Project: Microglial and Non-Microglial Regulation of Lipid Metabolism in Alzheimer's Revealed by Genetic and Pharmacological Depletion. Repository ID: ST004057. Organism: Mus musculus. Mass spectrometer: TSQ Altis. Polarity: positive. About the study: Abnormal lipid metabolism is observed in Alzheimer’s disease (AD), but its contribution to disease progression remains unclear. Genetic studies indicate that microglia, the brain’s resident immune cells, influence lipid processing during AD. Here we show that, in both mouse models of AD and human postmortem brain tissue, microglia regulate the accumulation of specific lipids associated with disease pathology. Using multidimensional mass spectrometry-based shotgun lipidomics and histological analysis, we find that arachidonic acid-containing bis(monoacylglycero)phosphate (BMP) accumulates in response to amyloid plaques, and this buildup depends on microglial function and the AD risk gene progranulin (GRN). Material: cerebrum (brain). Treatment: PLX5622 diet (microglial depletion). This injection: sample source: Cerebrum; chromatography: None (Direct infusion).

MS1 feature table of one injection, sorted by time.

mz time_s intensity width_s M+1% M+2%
921.6 59 1.7e5 5 - -
876.6 60 2.7e5 30 - -
825.2 60 2.6e5 6 - -
889.0 60 2.4e5 7 - -
931.9 60 1.8e5 7 - -
979.8 60 1.8e5 14 - -
600.9 60 1.7e5 6 - -
714.9 60 1.6e5 5 - -
621.4 61 3.7e5 33 - -
690.7 61 3.1e5 7 - -
928.9 61 2.6e5 14 - -
980.1 61 2.6e5 36 - -
959.7 61 2.5e5 24 - -
895.0 61 2.4e5 17 - -
906.3 61 2.2e5 13 - -
924.2 61 2.1e5 18 - -
947.4 61 2.1e5 13 - -
610.6 61 1.2e5 17 - -
710.5 62 1.2e6 83 - -
713.5 62 3.1e5 11 - -
859.3 62 2.6e5 18 - -
938.3 62 2.3e5 8 - -
984.8 62 2.1e5 25 - -
860.2 63 2.5e5 7 - -
661.1 63 2.2e5 11 - -
890.2 63 2.2e5 14 - -
932.4 63 2.1e5 32 - -
612.5 63 1.9e5 15 - -
913.2 63 1.8e5 7 - -
608.6 63 1.1e5 6 - -
690.2 63 3.2e5 63 - -
720.9 63 3.0e5 11 - -
960.3 63 2.7e5 15 - -
716.2 63 2.6e5 27 - -
939.6 63 2.5e5 36 - -
891.5 63 2.4e5 5 - -
971.1 63 2.4e5 14 - -
990.1 63 2.2e5 7 - -
988.5 63 2.1e5 35 - -
981.7 63 2.1e5 14 - -
875.2 63 2.1e5 39 - -
642.1 63 1.5e5 10 - -
728.6 64 3.0e5 38 - -
902.8 64 2.9e5 6 - -
918.4 64 2.2e5 35 - -
996.0 64 2.2e5 16 - -
927.2 64 2.1e5 10 - -
624.2 64 2.1e5 9 - -
638.6 64 1.4e5 20 - -
689.9 65 2.9e5 7 - -
897.2 65 2.6e5 8 - -
906.0 65 2.6e5 6 - -
867.6 65 2.6e5 40 - -
866.0 65 2.4e5 12 - -
892.5 65 2.3e5 26 - -
950.6 65 2.2e5 18 - -
952.8 65 2.2e5 20 - -
961.6 65 2.1e5 18 - -
605.5 65 2.1e5 8 - -
966.0 65 1.9e5 26 - -
888.1 65 1.8e5 7 - -
674.8 66 6.6e5 8 - -
869.9 66 4.0e5 13 - -
884.4 66 3.1e5 14 - -
915.5 66 2.2e5 28 - -
887.8 66 2.2e5 38 - -
909.4 66 2.1e5 38 - -
998.5 66 1.9e5 13 - -
664.7 66 1.5e5 20 - -
882.7 67 2.5e5 22 - -
862.2 67 2.4e5 5 - -
953.6 67 2.3e5 8 - -
951.9 67 2.1e5 37 - -
660.3 67 2.0e5 15 - -
609.0 67 1.4e5 9 - -
691.2 67 4.2e5 21 - -
943.6 67 2.3e5 20 - -
910.2 67 2.3e5 7 - -
930.3 67 2.2e5 19 - -
620.6 67 2.2e5 8 - -
677.8 67 1.9e5 19 - -
880.0 67 1.8e5 7 - -
686.3 67 1.8e5 18 - -
644.5 67 1.4e5 34 - -
606.9 67 1.1e5 11 - -
746.6 68 1.2e6 29 - -
858.8 68 2.3e5 6 - -
688.8 69 3.0e5 7 - -
941.0 69 1.9e5 16 - -
668.4 69 1.9e5 33 - -
949.4 69 1.8e5 26 - -
932.2 69 1.7e5 15 - -
864.9 70 3.0e5 6 - -
871.9 70 2.7e5 10 - -
934.3 70 2.3e5 30 - -
881.3 70 2.2e5 26 - -
670.2 70 1.6e5 4 - -
610.9 70 1.5e5 6 - -
640.7 70 1.3e5 8 - -
856.7 71 3.3e5 6 - -
